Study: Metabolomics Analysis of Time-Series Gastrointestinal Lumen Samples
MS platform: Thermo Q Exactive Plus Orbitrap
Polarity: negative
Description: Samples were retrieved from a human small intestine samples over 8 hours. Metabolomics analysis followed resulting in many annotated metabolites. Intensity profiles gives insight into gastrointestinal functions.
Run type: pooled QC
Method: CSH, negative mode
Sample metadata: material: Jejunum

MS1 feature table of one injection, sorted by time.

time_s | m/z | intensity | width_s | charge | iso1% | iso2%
63 | 549.281 | 6.1e5 | 4 | - | - | -
63 | 723.378 | 5.3e5 | 4 | 1 | 34 | -
63 | 573.325 | 4.3e5 | 4 | - | - | -
63 | 337.204 | 3.4e5 | 4 | - | - | -
63 | 456.334 | 3.0e5 | 4 | 1 | 17 | -
63 | 740.368 | 2.5e5 | 5 | 1 | 37 | -
63 | 588.329 | 2.2e5 | 4 | - | - | -
63 | 443.300 | 1.8e5 | 3 | - | - | -
63 | 178.943 | 1.6e5 | 12 | - | - | -
64 | 299.258 | 3.4e5 | 8 | 1 | 15 | -
64 | 124.967 | 2.6e5 | 31 | - | - | -
64 | 759.375 | 1.3e5 | 3 | - | - | -
64 | 242.984 | 9.9e4 | 13 | - | - | -
64 | 212.133 | 8.0e5 | 4 | - | - | -
64 | 819.397 | 3.2e5 | 6 | - | - | -
64 | 137.026 | 3.2e5 | 6 | - | - | -
64 | 431.300 | 1.3e5 | 4 | - | - | -
64 | 513.304 | 1.0e5 | 3 | - | - | -
65 | 333.227 | 6.3e5 | 4 | 1 | 21 | -
65 | 574.329 | 1.9e5 | 2 | - | - | -
65 | 564.328 | 1.9e5 | 4 | - | - | -
65 | 551.279 | 1.8e5 | 3 | - | - | -
65 | 550.285 | 1.8e5 | 4 | - | - | -
65 | 304.210 | 1.7e5 | 5 | - | - | -
65 | 214.065 | 1.6e5 | 10 | - | - | -
65 | 407.255 | 1.3e5 | 3 | - | - | -
65 | 238.910 | 1.2e5 | 7 | - | - | -
65 | 166.031 | 2.1e5 | 28 | - | - | -
65 | 159.974 | 1.0e5 | 12 | - | - | -
65 | 156.996 | 1.9e5 | 22 | - | - | -
65 | 312.897 | 1.2e5 | 2 | - | - | -
66 | 139.005 | 3.1e5 | 12 | - | - | -
66 | 509.286 | 1.5e5 | 6 | - | - | -
66 | 411.332 | 1.9e5 | 3 | - | - | -
67 | 116.971 | 9.3e4 | 3 | - | - | -
68 | 540.328 | 6.3e5 | 4 | 1 | 23 | -
68 | 187.096 | 1.2e5 | 3 | - | - | -
68 | 237.870 | 1.2e5 | 5 | - | - | -
68 | 221.153 | 1.1e5 | 3 | - | - | -
68 | 405.240 | 1.5e5 | 5 | - | - | -
68 | 213.134 | 1.4e5 | 22 | - | - | -
68 | 526.313 | 9.3e4 | 1 | - | - | -
68 | 236.970 | 9.3e4 | 5 | - | - | -
69 | 202.944 | 6.0e5 | 39 | - | - | -
69 | 155.945 | 3.2e5 | 37 | - | - | -
69 | 232.978 | 4.3e5 | 38 | - | - | -
69 | 275.201 | 1.8e5 | 3 | - | - | -
69 | 429.284 | 1.5e5 | 5 | - | - | -
69 | 426.300 | 1.1e5 | 2 | - | - | -
70 | 212.127 | 8.1e5 | 5 | - | - | -
70 | 464.276 | 6.9e5 | 4 | 1 | 26 | -
70 | 564.329 | 4.9e5 | 4 | 1 | 38 | -
70 | 137.026 | 3.5e5 | 7 | - | - | -
70 | 660.347 | 1.9e5 | 5 | - | - | -
70 | 504.308 | 1.5e5 | 3 | - | - | -
70 | 211.132 | 1.5e5 | 7 | - | - | -
70 | 250.144 | 1.2e5 | 2 | - | - | -
70 | 226.089 | 1.1e5 | 10 | - | - | -
70 | 554.300 | 9.8e4 | 3 | - | - | -
70 | 184.042 | 3.5e5 | 64 | - | - | -
70 | 143.977 | 9.6e4 | 5 | - | - | -
71 | 212.133 | 1.0e6 | 5 | - | - | -
71 | 212.051 | 2.3e5 | 8 | - | - | -
71 | 135.034 | 2.2e5 | 10 | - | - | -
71 | 381.230 | 2.1e5 | 4 | 1 | 21 | -
71 | 297.242 | 9.2e5 | 7 | 1 | 22 | -
71 | 213.185 | 3.9e5 | 5 | - | - | -
71 | 614.329 | 1.4e5 | 4 | - | - | -
71 | 263.200 | 9.2e4 | 2 | - | - | -
71 | 391.224 | 3.0e5 | 5 | - | - | -
71 | 212.048 | 1.3e5 | 4 | - | - | -
71 | 415.224 | 9.7e4 | 5 | - | - | -
72 | 209.933 | 1.5e5 | 16 | - | - | -
72 | 141.981 | 1.4e5 | 5 | - | - | -
72 | 358.944 | 1.1e5 | 5 | - | - | -
72 | 212.020 | 8.5e5 | 4 | - | - | -
73 | 474.284 | 1.1e5 | 4 | - | - | -
73 | 215.081 | 9.5e4 | 10 | - | - | -
73 | 116.971 | 1.4e5 | 3 | - | - | -
73 | 194.905 | 1.1e5 | 2 | - | - | -
73 | 370.242 | 1.0e5 | 5 | - | - | -
73 | 220.955 | 9.7e4 | 6 | - | - | -
74 | 292.945 | 1.9e5 | 41 | - | - | -
74 | 414.885 | 1.2e5 | 4 | - | - | -
74 | 469.264 | 1.5e5 | 14 | - | - | -
74 | 412.894 | 9.4e4 | 9 | - | - | -
75 | 286.911 | 6.0e5 | 18 | - | - | -
75 | 212.926 | 2.9e5 | 6 | - | - | -
75 | 211.226 | 2.0e5 | 7 | - | - | -
75 | 285.185 | 1.9e5 | 3 | - | - | -
75 | 116.927 | 1.9e5 | 39 | - | - | -
75 | 203.944 | 1.3e5 | 2 | - | - | -
75 | 252.204 | 1.0e5 | 5 | - | - | -
75 | 437.265 | 4.3e5 | 4 | 1 | 24 | -
75 | 473.280 | 4.1e5 | 4 | - | - | -
75 | 202.986 | 1.4e5 | 12 | - | - | -
75 | 220.019 | 1.3e5 | 7 | - | - | -
75 | 590.344 | 9.5e4 | 3 | - | - | -
75 | 604.360 | 8.4e5 | 4 | 1 | 37 | -
75 | 210.930 | 6.4e5 | 38 | - | - | -
75 | 321.209 | 5.8e5 | 5 | 1 | 17 | -
75 | 546.279 | 3.1e5 | 4 | - | - | -
75 | 325.183 | 1.8e5 | 15 | - | - | -
75 | 566.344 | 1.8e5 | 3 | - | - | -
75 | 425.256 | 1.5e5 | 4 | - | - | -
75 | 332.269 | 1.4e5 | 4 | - | - | -
75 | 445.220 | 1.2e5 | 7 | - | - | -
75 | 319.226 | 1.1e5 | 3 | - | - | -
76 | 367.242 | 9.6e5 | 29 | 1 | 22 | 37
76 | 251.200 | 8.5e5 | 4 | - | - | -
76 | 212.099 | 2.0e5 | 11 | - | - | -
76 | 363.219 | 1.3e5 | 4 | - | - | -
76 | 290.903 | 9.6e4 | 3 | - | - | -
76 | 173.956 | 4.8e5 | 38 | - | - | -
76 | 351.220 | 3.5e5 | 4 | - | - | -
76 | 114.935 | 2.0e5 | 4 | - | - | -
76 | 240.869 | 1.6e5 | 19 | - | - | -
76 | 234.871 | 1.1e5 | 4 | - | - | -
76 | 157.085 | 1.0e5 | 17 | - | - | -
77 | 540.328 | 2.4e5 | 4 | 1 | 25 | -
77 | 212.096 | 2.1e5 | 24 | - | - | -
77 | 135.034 | 1.9e5 | 10 | - | - | -
77 | 325.216 | 1.0e5 | 3 | - | - | -
78 | 137.026 | 3.0e5 | 3 | - | - | -
78 | 471.346 | 2.6e5 | 5 | - | - | -
78 | 144.973 | 1.9e5 | 11 | - | - | -
78 | 521.310 | 1.2e5 | 2 | - | - | -
78 | 174.960 | 9.5e4 | 5 | - | - | -
79 | 452.277 | 1.5e5 | 3 | - | - | -
79 | 374.893 | 1.7e5 | 5 | - | - | -
79 | 214.065 | 1.5e5 | 4 | - | - | -
79 | 336.908 | 1.1e5 | 5 | - | - | -
79 | 246.980 | 1.0e5 | 6 | - | - | -
79 | 417.240 | 1.0e5 | 2 | - | - | -
79 | 472.349 | 9.8e4 | 4 | - | - | -
80 | 262.020 | 1.5e5 | 4 | - | - | -
80 | 212.048 | 1.5e5 | 7 | - | - | -
80 | 215.003 | 2.6e5 | 38 | - | - | -
80 | 254.960 | 2.4e5 | 45 | - | - | -
80 | 414.886 | 1.4e5 | 5 | - | - | -
80 | 396.929 | 1.3e5 | 5 | - | - | -
80 | 299.005 | 1.3e5 | 3 | - | - | -
80 | 434.860 | 1.0e5 | 4 | - | - | -
81 | 223.019 | 1.0e5 | 2 | - | - | -
82 | 604.360 | 4.4e5 | 3 | - | - | -
82 | 599.318 | 4.3e5 | 5 | 1 | 38 | -
82 | 283.109 | 1.4e5 | 2 | - | - | -
82 | 383.219 | 5.6e5 | 3 | 1 | 23 | -
82 | 381.203 | 4.2e5 | 3 | - | - | -
82 | 139.005 | 3.4e5 | 14 | - | - | -
83 | 141.000 | 8.1e5 | 101 | - | - | -
83 | 475.180 | 3.9e5 | 3 | - | - | -
83 | 473.165 | 3.2e5 | 2 | - | - | -
83 | 337.193 | 1.5e5 | 2 | - | - | -
83 | 215.008 | 1.3e5 | 25 | - | - | -
83 | 395.188 | 9.3e5 | 3 | 1 | 23 | 37
83 | 490.279 | 7.6e5 | 5 | 1 | 18 | -
83 | 399.199 | 4.9e5 | 3 | 1 | 30 | 54
83 | 578.316 | 4.9e5 | 2 | - | - | -
83 | 397.204 | 4.3e5 | 3 | - | - | -
83 | 561.325 | 4.2e5 | 3 | - | - | -
83 | 463.281 | 2.8e5 | 3 | - | - | -
83 | 358.150 | 2.2e5 | 7 | - | - | -
83 | 135.034 | 2.0e5 | 5 | - | - | -
83 | 486.266 | 1.7e5 | 2 | - | - | -
83 | 256.235 | 1.6e5 | 12 | - | - | -
83 | 817.544 | 1.5e5 | 2 | - | - | -
83 | 313.216 | 1.3e5 | 3 | - | - | -
83 | 142.039 | 1.3e5 | 3 | - | - | -
83 | 148.111 | 1.3e5 | 5 | - | - | -
83 | 633.490 | 1.2e5 | 3 | - | - | -
83 | 484.251 | 1.0e5 | 2 | - | - | -
84 | 205.158 | 7.8e5 | 4 | 1 | 10 | -
84 | 279.232 | 2.4e5 | 4 | - | - | -
84 | 402.300 | 2.2e5 | 3 | - | - | -
84 | 143.106 | 1.7e5 | 8 | - | - | -
84 | 636.347 | 9.7e5 | 5 | 1 | 27 | -
84 | 739.410 | 8.6e5 | 4 | 1 | 44 | -
84 | 530.299 | 4.5e5 | 4 | 1 | 18 | 32
84 | 524.297 | 4.4e5 | 7 | 1 | 37 | -
84 | 556.324 | 4.2e5 | 4 | 1 | 22 | 33
84 | 377.271 | 3.9e5 | 7 | - | - | -
84 | 679.389 | 3.7e5 | 3 | - | - | -
84 | 622.331 | 3.1e5 | 4 | - | - | -
84 | 344.279 | 2.0e5 | 2 | - | - | -
84 | 1131.677 | 1.6e5 | 2 | - | - | -
84 | 463.326 | 1.6e5 | 4 | - | - | -
84 | 269.247 | 1.5e5 | 3 | - | - | -
85 | 331.266 | 7.7e5 | 8 | 1 | 17 | -
85 | 138.589 | 5.6e5 | 3 | - | - | -
85 | 554.097 | 3.5e5 | 2 | - | - | -
85 | 138.837 | 3.1e5 | 3 | - | - | -
85 | 138.840 | 1.6e5 | 3 | - | - | -
85 | 403.304 | 9.6e4 | 3 | - | - | -
85 | 293.174 | 4.8e5 | 7 | - | - | -
85 | 472.334 | 1.7e5 | 3 | - | - | -
86 | 171.101 | 8.6e5 | 4 | - | - | -
86 | 211.226 | 2.1e5 | 4 | - | - | -
86 | 114.935 | 1.7e5 | 5 | - | - | -
86 | 425.219 | 1.4e5 | 3 | - | - | -
